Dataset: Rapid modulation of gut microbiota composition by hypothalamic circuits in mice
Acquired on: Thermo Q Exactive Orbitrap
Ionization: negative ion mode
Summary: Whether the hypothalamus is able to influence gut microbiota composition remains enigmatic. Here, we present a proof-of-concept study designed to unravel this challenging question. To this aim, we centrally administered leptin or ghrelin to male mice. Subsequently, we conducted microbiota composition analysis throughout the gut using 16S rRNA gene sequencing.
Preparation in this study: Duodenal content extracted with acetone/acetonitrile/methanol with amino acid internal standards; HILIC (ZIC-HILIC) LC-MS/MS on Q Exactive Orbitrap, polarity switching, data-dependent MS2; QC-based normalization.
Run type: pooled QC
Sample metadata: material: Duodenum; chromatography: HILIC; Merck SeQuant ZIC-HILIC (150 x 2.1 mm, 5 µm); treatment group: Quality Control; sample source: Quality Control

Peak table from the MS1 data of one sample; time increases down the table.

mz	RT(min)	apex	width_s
248.9604	23.29	8.8e4	147
94.9726	23.29	4.9e4	29
180.0675	23.29	4.6e4	151
210.9323	23.29	4.2e4	42
90.9114	23.29	3.6e4	19
333.9385	23.29	3.5e4	29
401.8989	23.29	2.5e4	35
135.9221	23.34	5.0e4	167
164.9581	23.40	5.7e4	54
124.8924	23.40	5.6e4	19
238.9320	23.40	4.8e4	163
374.8799	23.40	3.1e4	32
228.9991	23.45	1.5e5	99
130.9935	23.45	4.4e4	38
144.9246	23.45	3.4e4	29
227.1404	23.45	3.3e4	32
68.9954	23.50	2.7e5	19
178.9782	23.50	2.9e4	22
174.0029	23.56	2.9e5	324
91.0266	23.56	1.8e5	22
271.2279	23.56	3.4e4	19
264.9342	23.56	3.2e4	29
177.0415	23.61	3.8e4	26
143.0725	23.61	3.4e4	26
141.0318	23.66	3.0e4	22
243.0096	23.66	2.7e4	13
197.8087	23.72	3.3e5	13
195.8116	23.72	3.1e5	13
199.8058	23.72	1.7e5	16
207.8375	23.72	4.9e4	99
199.8875	23.72	4.8e4	38
243.0623	23.72	4.6e4	70
277.9064	23.72	4.4e4	58
172.0989	23.72	3.8e4	42
215.1403	23.72	3.0e4	19
179.9037	23.72	3.0e4	74
209.9198	23.77	1.0e5	67
148.0450	23.77	7.8e4	42
220.8736	23.77	6.1e4	67
136.8958	23.77	5.1e4	74
637.5059	23.77	2.8e4	22
173.0577	23.77	2.8e4	29
245.8949	23.82	6.7e5	179
146.9246	23.82	1.2e5	51
216.8817	23.82	1.0e5	13
247.8924	23.82	9.4e4	118
148.9198	23.82	5.7e4	48
62.9854	23.82	3.7e4	35
155.8754	23.82	3.2e4	19
68.9958	23.88	3.0e5	32
245.9027	23.88	3.9e4	58
270.9350	23.88	3.6e4	61
192.9296	23.93	3.1e5	61
163.9147	23.93	4.6e4	64
90.9814	23.98	4.6e5	74
228.9048	23.98	6.5e4	122
195.8560	23.98	3.3e4	22
295.2280	24.04	3.3e4	29
190.9504	24.09	4.3e4	45
188.9339	24.09	3.3e4	22
194.9250	24.14	1.4e5	74
182.9973	24.14	9.1e4	93
260.9161	24.14	8.4e4	64
187.8728	24.14	5.5e4	77
238.9320	24.14	4.9e4	22
226.9097	24.20	1.5e5	58
211.9144	24.20	1.2e5	64
299.9314	24.20	3.1e4	26
90.9804	24.25	3.0e5	19
112.0417	24.25	5.0e4	51
129.0570	24.30	2.6e5	863
130.0886	24.30	1.9e5	13
195.0519	24.30	1.4e5	16
179.0573	24.30	1.1e5	13
113.0564	24.30	5.1e4	96
159.0674	24.30	5.0e4	54
177.9066	24.30	4.2e4	48
467.3017	24.30	3.9e4	48
116.9086	24.36	4.6e4	26
255.9219	24.36	4.0e4	61
163.9301	24.36	3.2e4	26
245.9037	24.36	2.6e4	32
146.0294	24.41	6.3e4	80
164.9581	24.41	5.3e4	122
310.9314	24.41	4.1e4	32
400.2789	24.41	4.1e4	26
241.9896	24.41	3.5e4	42
91.0141	24.46	1.6e5	99
118.0242	24.46	4.0e4	38
143.0362	24.46	3.9e4	54
164.9284	24.46	3.2e4	26
292.9865	24.52	2.3e4	19
91.0976	24.57	4.8e4	58
227.1409	24.57	3.1e4	29
91.0277	24.62	5.1e5	48
113.0258	24.68	6.5e4	67
130.9935	24.68	4.8e4	231
178.9783	24.68	4.2e4	42
282.9406	24.68	4.1e4	32
84.9437	24.68	3.9e4	22
